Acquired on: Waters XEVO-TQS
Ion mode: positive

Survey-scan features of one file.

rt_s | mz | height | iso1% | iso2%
27 | 267.617 | 1.6e7 | - | -
27 | 267.553 | 1.5e7 | - | -
27 | 267.489 | 1.4e7 | - | -
27 | 268.257 | 1.2e7 | - | -
27 | 267.425 | 1.2e7 | - | -
27 | 268.321 | 8.9e6 | - | -
27 | 268.449 | 5.4e6 | - | -
27 | 268.385 | 5.4e6 | - | -
30 | 202.780 | 4.6e6 | - | -
54 | 133.079 | 4.3e6 | - | -
63 | 175.962 | 3.9e6 | - | -
85 | 203.100 | 4.1e6 | - | -
97 | 161.305 | 4.3e6 | - | -
147 | 59.345 | 7.8e6 | - | -
152 | 132.759 | 4.2e6 | - | -
176 | 121.750 | 4.0e6 | - | -
189 | 192.027 | 4.2e6 | - | -
208 | 173.146 | 4.3e6 | - | -
208 | 173.338 | 4.2e6 | - | -
208 | 387.691 | 4.1e6 | - | -
212 | 219.230 | 4.9e6 | - | -
212 | 172.698 | 4.7e6 | - | -
215 | 227.166 | 4.4e6 | - | -
216 | 127.766 | 3.9e6 | - | -
217 | 431.599 | 5.8e6 | - | -
220 | 431.855 | 5.6e6 | - | -
221 | 172.762 | 5.3e6 | - | -
221 | 432.239 | 5.0e6 | - | -
221 | 432.367 | 3.9e6 | - | -
222 | 431.983 | 6.0e6 | - | -
223 | 432.431 | 4.4e6 | - | -
223 | 128.086 | 3.9e6 | - | -
225 | 431.727 | 5.0e6 | - | -
226 | 432.111 | 6.6e6 | - | -
226 | 432.175 | 5.2e6 | - | -
226 | 431.663 | 4.5e6 | - | -
227 | 432.303 | 6.3e6 | - | -
227 | 432.047 | 5.6e6 | - | -
227 | 431.919 | 5.2e6 | - | -
227 | 157.337 | 4.2e6 | - | -
228 | 431.791 | 5.4e6 | - | -
230 | 132.567 | 3.9e6 | - | -
231 | 149.848 | 4.6e6 | - | -
231 | 173.274 | 4.1e6 | - | -
236 | 172.826 | 4.4e6 | - | -
236 | 175.322 | 3.9e6 | - | -
239 | 173.402 | 3.9e6 | - | -
245 | 476.018 | 1.0e7 | - | -
245 | 475.634 | 6.9e6 | - | -
245 | 476.402 | 6.5e6 | - | -
246 | 475.762 | 9.8e6 | - | -
246 | 476.210 | 9.2e6 | - | -
246 | 173.018 | 6.2e6 | - | -
246 | 173.210 | 4.6e6 | - | -
246 | 475.506 | 4.1e6 | - | -
247 | 476.082 | 1.3e7 | - | -
247 | 475.954 | 1.2e7 | - | -
247 | 475.826 | 1.1e7 | - | -
247 | 476.146 | 1.0e7 | - | -
247 | 475.890 | 1.0e7 | - | -
247 | 476.338 | 9.9e6 | - | -
247 | 475.698 | 8.9e6 | - | -
247 | 476.274 | 8.6e6 | - | -
247 | 476.530 | 6.8e6 | - | -
247 | 475.570 | 6.5e6 | - | -
247 | 476.466 | 6.1e6 | - | -
248 | 477.042 | 5.3e6 | - | -
251 | 173.082 | 4.6e6 | - | -
253 | 137.943 | 4.9e6 | - | -
263 | 227.230 | 4.3e6 | - | -
266 | 520.246 | 1.2e7 | - | -
266 | 520.502 | 7.1e6 | - | -
266 | 520.630 | 5.0e6 | - | -
266 | 519.478 | 4.3e6 | - | -
266 | 521.206 | 4.3e6 | - | -
267 | 520.182 | 1.3e7 | - | -
267 | 520.118 | 1.3e7 | - | -
267 | 520.054 | 1.3e7 | - | -
267 | 519.862 | 1.2e7 | - | -
267 | 519.990 | 1.2e7 | - | -
267 | 519.606 | 1.1e7 | - | -
267 | 520.374 | 9.5e6 | - | -
267 | 520.438 | 8.7e6 | - | -
267 | 519.542 | 6.5e6 | - | -
267 | 520.566 | 6.4e6 | - | -
267 | 521.142 | 5.1e6 | - | -
267 | 520.694 | 4.9e6 | - | -
267 | 520.758 | 4.7e6 | - | -
267 | 520.822 | 4.0e6 | - | -
268 | 519.926 | 1.5e7 | - | -
268 | 520.310 | 1.2e7 | - | -
268 | 519.670 | 1.1e7 | - | -
268 | 519.734 | 1.1e7 | - | -
268 | 519.798 | 1.0e7 | - | -
271 | 172.954 | 5.2e6 | - | -
271 | 149.656 | 3.9e6 | - | -
272 | 202.780 | 4.0e6 | - | -
281 | 489.971 | 6.1e6 | - | -
281 | 490.291 | 5.5e6 | - | -
281 | 490.163 | 4.2e6 | - | -
281 | 490.227 | 4.2e6 | - | -
281 | 489.779 | 4.0e6 | - | -
281 | 489.651 | 3.9e6 | - | -
282 | 489.907 | 6.2e6 | - | -
282 | 490.099 | 5.4e6 | - | -
282 | 489.843 | 4.9e6 | - | -
282 | 489.715 | 4.6e6 | - | -
282 | 490.035 | 4.2e6 | - | -
283 | 603.708 | 5.5e6 | - | -
283 | 604.156 | 4.1e6 | - | -
283 | 604.220 | 4.1e6 | - | -
285 | 563.961 | 1.8e7 | - | -
285 | 563.897 | 1.6e7 | - | -
285 | 564.089 | 1.5e7 | - | -
285 | 564.217 | 1.5e7 | - | -
285 | 564.025 | 1.4e7 | - | -
285 | 564.153 | 1.4e7 | - | -
285 | 563.641 | 1.4e7 | - | -
285 | 563.769 | 1.3e7 | - | -
285 | 563.705 | 1.3e7 | - | -
285 | 564.345 | 1.2e7 | - | -
285 | 564.409 | 1.0e7 | - | -
285 | 563.577 | 9.5e6 | - | -
285 | 564.473 | 9.3e6 | - | -
285 | 564.537 | 6.8e6 | - | -
285 | 565.113 | 6.5e6 | - | -
285 | 564.665 | 6.0e6 | - | -
285 | 564.729 | 5.9e6 | - | -
285 | 564.793 | 5.4e6 | - | -
285 | 563.513 | 5.4e6 | - | -
285 | 565.049 | 5.0e6 | - | -
285 | 564.857 | 5.0e6 | - | -
285 | 564.985 | 4.9e6 | - | -
285 | 565.177 | 4.8e6 | - | -
286 | 564.281 | 1.4e7 | - | -
286 | 563.833 | 1.4e7 | - | -
286 | 564.601 | 8.2e6 | - | -
286 | 564.921 | 4.5e6 | - | -
286 | 565.241 | 4.3e6 | - | -
286 | 226.782 | 4.2e6 | - | -
291 | 132.951 | 4.2e6 | - | -
292 | 173.914 | 5.2e6 | - | -
298 | 648.256 | 4.0e6 | - | -
299 | 648.064 | 5.0e6 | - | -
299 | 648.192 | 4.6e6 | - | -
299 | 647.808 | 4.2e6 | - | -
299 | 647.936 | 3.9e6 | - | -
300 | 534.071 | 8.9e6 | - | -
300 | 533.943 | 8.1e6 | - | -
300 | 534.327 | 8.0e6 | - | -
300 | 534.135 | 7.0e6 | - | -
300 | 533.879 | 7.0e6 | - | -
300 | 533.687 | 6.5e6 | - | -
300 | 534.007 | 6.5e6 | - | -
300 | 534.199 | 5.2e6 | - | -
300 | 648.000 | 4.0e6 | - | -
300 | 648.128 | 3.9e6 | - | -
301 | 607.613 | 1.1e7 | - | -
301 | 608.509 | 9.2e6 | - | -
301 | 608.445 | 9.2e6 | - | -
301 | 533.623 | 7.1e6 | - | -
301 | 533.751 | 6.2e6 | - | -
301 | 608.573 | 5.6e6 | - | -
301 | 533.815 | 5.2e6 | - | -
301 | 534.263 | 4.6e6 | - | -
301 | 608.893 | 4.4e6 | - | -
301 | 609.149 | 4.0e6 | - | -
302 | 607.933 | 1.4e7 | - | -
302 | 607.997 | 1.3e7 | - | -
302 | 607.869 | 1.3e7 | - | -
302 | 608.061 | 1.3e7 | - | -
302 | 608.125 | 1.2e7 | - | -
302 | 608.189 | 1.2e7 | - | -
302 | 608.253 | 1.1e7 | - | -
302 | 607.805 | 1.1e7 | - | -
302 | 607.677 | 1.0e7 | - | -
302 | 608.317 | 9.8e6 | - | -
302 | 608.381 | 9.5e6 | - | -
302 | 607.549 | 9.3e6 | - | -
302 | 608.637 | 6.4e6 | - | -
302 | 608.765 | 5.8e6 | - | -
302 | 608.701 | 5.0e6 | - | -
302 | 609.085 | 4.8e6 | - | -
302 | 609.021 | 4.3e6 | - | -
302 | 608.829 | 4.2e6 | - | -
303 | 607.741 | 1.4e7 | - | -
304 | 453.168 | 1.7e7 | - | -
304 | 453.296 | 1.6e7 | - | -
304 | 454.320 | 4.7e6 | - | -
305 | 452.784 | 1.3e7 | - | -
305 | 453.616 | 6.2e6 | - | -
305 | 453.680 | 5.9e6 | - | -
305 | 454.192 | 4.7e6 | - | -
305 | 454.064 | 4.5e6 | - | -
306 | 453.104 | 1.9e7 | - | -
306 | 452.976 | 1.8e7 | - | -
306 | 453.360 | 1.8e7 | - | -
306 | 453.040 | 1.8e7 | - | -
306 | 452.720 | 1.6e7 | - | -
306 | 453.424 | 1.3e7 | - | -
306 | 452.592 | 1.3e7 | - | -
306 | 453.552 | 7.6e6 | - | -
306 | 452.528 | 6.1e6 | - | -
306 | 454.000 | 5.8e6 | - | -
306 | 453.808 | 5.4e6 | - | -
306 | 474.866 | 5.4e6 | - | -
306 | 454.256 | 5.1e6 | - | -
306 | 474.994 | 5.0e6 | - | -
306 | 474.930 | 5.0e6 | - | -
306 | 474.674 | 4.9e6 | - | -
306 | 475.122 | 4.8e6 | - | -
306 | 475.186 | 4.6e6 | - | -
306 | 454.128 | 4.4e6 | - | -
306 | 474.802 | 4.1e6 | - | -
306 | 475.058 | 4.0e6 | - | -
306 | 475.250 | 3.9e6 | - | -
307 | 452.848 | 1.9e7 | - | -
307 | 452.912 | 1.7e7 | - | -
307 | 452.656 | 1.3e7 | - | -
307 | 453.488 | 8.8e6 | - | -
307 | 453.744 | 6.3e6 | - | -
307 | 453.872 | 5.6e6 | - | -
307 | 453.936 | 5.5e6 | - | -
307 | 173.722 | 4.7e6 | - | -
307 | 474.738 | 3.9e6 | - | -
308 | 453.232 | 1.9e7 | - | -
309 | 175.706 | 4.6e6 | - | -
313 | 190.299 | 4.5e6 | - | -
316 | 577.722 | 7.1e6 | - | -
316 | 578.426 | 5.9e6 | - | -
316 | 691.971 | 4.3e6 | - | -
317 | 652.160 | 1.3e7 | - | -
317 | 652.224 | 1.2e7 | - | -
317 | 652.032 | 1.2e7 | - | -
317 | 652.096 | 1.1e7 | - | -
317 | 651.840 | 1.1e7 | - | -
317 | 651.968 | 1.1e7 | - | -
317 | 652.288 | 1.1e7 | - | -
317 | 578.170 | 8.8e6 | - | -
317 | 578.042 | 8.5e6 | - | -
317 | 578.234 | 8.1e6 | - | -
317 | 577.850 | 7.9e6 | - | -
317 | 652.544 | 7.8e6 | - | -
317 | 651.648 | 7.7e6 | - | -
317 | 578.106 | 7.6e6 | - | -
317 | 577.914 | 6.9e6 | - | -
317 | 577.658 | 6.9e6 | - | -
317 | 578.362 | 6.6e6 | - | -
317 | 652.416 | 6.3e6 | - | -
317 | 578.298 | 6.0e6 | - | -
317 | 577.594 | 5.3e6 | - | -
317 | 651.584 | 5.1e6 | - | -
317 | 652.736 | 4.3e6 | - | -
317 | 652.864 | 4.3e6 | - | -
317 | 578.490 | 4.2e6 | - | -
317 | 653.120 | 4.2e6 | - | -
317 | 132.823 | 4.0e6 | - | -
318 | 651.904 | 1.3e7 | - | -
318 | 651.776 | 1.0e7 | - | -
318 | 652.352 | 9.5e6 | - | -
318 | 651.712 | 8.6e6 | - | -
318 | 652.480 | 8.1e6 | - | -
318 | 577.978 | 7.8e6 | - | -
318 | 577.786 | 7.6e6 | - | -
318 | 652.672 | 5.3e6 | - | -
318 | 652.608 | 5.2e6 | - | -
318 | 653.056 | 4.8e6 | - | -
318 | 652.800 | 4.6e6 | - | -
318 | 578.554 | 4.2e6 | - | -
319 | 191.707 | 4.0e6 | - | -
323 | 216.733 | 4.3e6 | - | -
331 | 696.004 | 9.0e6 | - | -
331 | 695.940 | 7.4e6 | - | -
331 | 695.876 | 6.1e6 | - | -
331 | 695.812 | 5.9e6 | - | -
331 | 696.388 | 4.5e6 | - | -
332 | 622.142 | 1.1e7 | - | -
332 | 622.014 | 9.8e6 | - | -
332 | 622.206 | 9.7e6 | - | -
332 | 621.950 | 9.4e6 | - | -
332 | 621.822 | 9.1e6 | - | -
332 | 621.630 | 9.0e6 | - | -
332 | 696.196 | 7.7e6 | - | -
332 | 622.398 | 7.3e6 | - | -
332 | 696.132 | 7.3e6 | - | -
332 | 621.758 | 7.2e6 | - | -
332 | 696.260 | 7.2e6 | - | -
332 | 696.068 | 6.6e6 | - | -
332 | 695.748 | 6.1e6 | - | -
332 | 695.684 | 6.0e6 | - | -
332 | 695.620 | 5.8e6 | - | -
332 | 696.324 | 5.8e6 | - | -
332 | 622.526 | 5.7e6 | - | -
332 | 696.836 | 4.0e6 | - | -
333 | 622.078 | 1.0e7 | - | -
333 | 621.886 | 8.3e6 | - | -
333 | 622.334 | 7.2e6 | - | -
333 | 621.694 | 6.2e6 | - | -
333 | 622.782 | 4.8e6 | - | -
333 | 622.910 | 4.0e6 | - | -
333 | 176.090 | 3.9e6 | - | -
334 | 622.270 | 9.1e6 | - | -
343 | 173.786 | 5.0e6 | - | -
344 | 739.911 | 5.0e6 | - | -
344 | 740.231 | 4.9e6 | - | -
344 | 739.719 | 4.3e6 | - | -
345 | 739.975 | 4.6e6 | - | -
345 | 189.723 | 3.9e6 | - | -
346 | 666.177 | 6.8e6 | - | -
346 | 666.049 | 5.8e6 | - | -
346 | 739.783 | 5.6e6 | - | -
346 | 666.241 | 5.0e6 | - | -
346 | 665.665 | 4.8e6 | - | -
347 | 665.921 | 7.3e6 | - | -
347 | 665.793 | 6.3e6 | - | -
347 | 666.305 | 5.9e6 | - | -
347 | 665.985 | 5.9e6 | - | -
347 | 665.857 | 5.0e6 | - | -
347 | 666.113 | 5.0e6 | - | -
347 | 665.729 | 4.8e6 | - | -
347 | 175.386 | 4.2e6 | - | -
360 | 709.957 | 3.9e6 | - | -
365 | 175.322 | 4.6e6 | - | -
371 | 226.910 | 5.3e6 | - | -
374 | 189.915 | 5.2e6 | - | -
375 | 207.005 | 4.4e6 | - | -
378 | 253.792 | 3.9e6 | - | -
378 | 253.920 | 3.9e6 | - | -
379 | 254.304 | 5.5e6 | - | -
379 | 176.090 | 4.5e6 | - | -
379 | 254.048 | 4.0e6 | - | -
379 | 253.984 | 3.9e6 | - | -
380 | 150.232 | 4.4e6 | - | -
381 | 173.658 | 4.0e6 | - | -
383 | 226.142 | 5.0e6 | - | -
383 | 226.078 | 4.3e6 | - | -
384 | 225.694 | 4.7e6 | - | -
384 | 225.886 | 4.3e6 | - | -
384 | 119.574 | 4.3e6 | - | -
385 | 225.950 | 4.4e6 | - | -
385 | 120.470 | 4.0e6 | - | -
386 | 226.014 | 5.4e6 | - | -
387 | 195.036 | 4.2e6 | - | -
388 | 191.771 | 4.1e6 | - | -
389 | 225.758 | 4.0e6 | - | -
389 | 194.844 | 3.8e6 | - | -
391 | 75.282 | 7.2e6 | - | -
397 | 132.695 | 4.1e6 | - | -
399 | 150.296 | 4.0e6 | - | -
401 | 192.027 | 4.7e6 | - | -
401 | 191.323 | 4.6e6 | - | -
405 | 173.530 | 4.4e6 | - | -
406 | 222.814 | 1.1e7 | - | -
406 | 138.967 | 5.4e6 | - | -
406 | 387.115 | 4.8e6 | - | -
406 | 223.326 | 4.0e6 | - | -
407 | 222.878 | 1.0e7 | - | -
407 | 223.134 | 8.8e6 | - | -
407 | 222.622 | 7.9e6 | - | -
407 | 223.262 | 6.0e6 | - | -
408 | 223.006 | 9.6e6 | - | -
408 | 223.070 | 8.7e6 | - | -
408 | 222.494 | 8.1e6 | - | -
408 | 222.430 | 5.6e6 | - | -
408 | 224.862 | 4.0e6 | - | -
409 | 222.942 | 1.2e7 | - | -
409 | 222.686 | 9.6e6 | - | -
409 | 131.351 | 4.5e6 | - | -
409 | 138.583 | 4.1e6 | - | -
410 | 222.558 | 8.7e6 | - | -
410 | 226.718 | 4.1e6 | - | -
411 | 223.198 | 7.4e6 | - | -
412 | 222.750 | 9.9e6 | - | -
412 | 288.739 | 4.0e6 | - | -
412 | 119.510 | 4.0e6 | - | -
412 | 194.716 | 3.9e6 | - | -
413 | 172.890 | 4.0e6 | - | -
414 | 177.306 | 4.1e6 | - | -
414 | 195.228 | 3.9e6 | - | -
415 | 174.618 | 7.4e6 | - | -
415 | 147.352 | 4.4e6 | - | -
415 | 189.979 | 4.3e6 | - | -
416 | 146.776 | 1.0e7 | - | -
416 | 174.170 | 4.4e6 | - | -
417 | 149.720 | 5.6e6 | - | -
417 | 172.634 | 4.4e6 | - | -
419 | 149.848 | 6.1e6 | - | -
419 | 74.386 | 5.9e6 | - | -
425 | 216.605 | 7.8e6 | - | -
425 | 216.733 | 5.0e6 | - | -
426 | 217.117 | 8.3e6 | - | -
426 | 216.861 | 7.1e6 | - | -
426 | 216.541 | 4.6e6 | - | -
426 | 227.166 | 4.2e6 | - | -
426 | 191.835 | 3.9e6 | - | -
427 | 278.882 | 6.8e6 | - | -
427 | 216.669 | 6.5e6 | - | -
427 | 216.797 | 5.9e6 | - | -
427 | 119.702 | 5.0e6 | - | -
427 | 226.590 | 4.2e6 | - | -
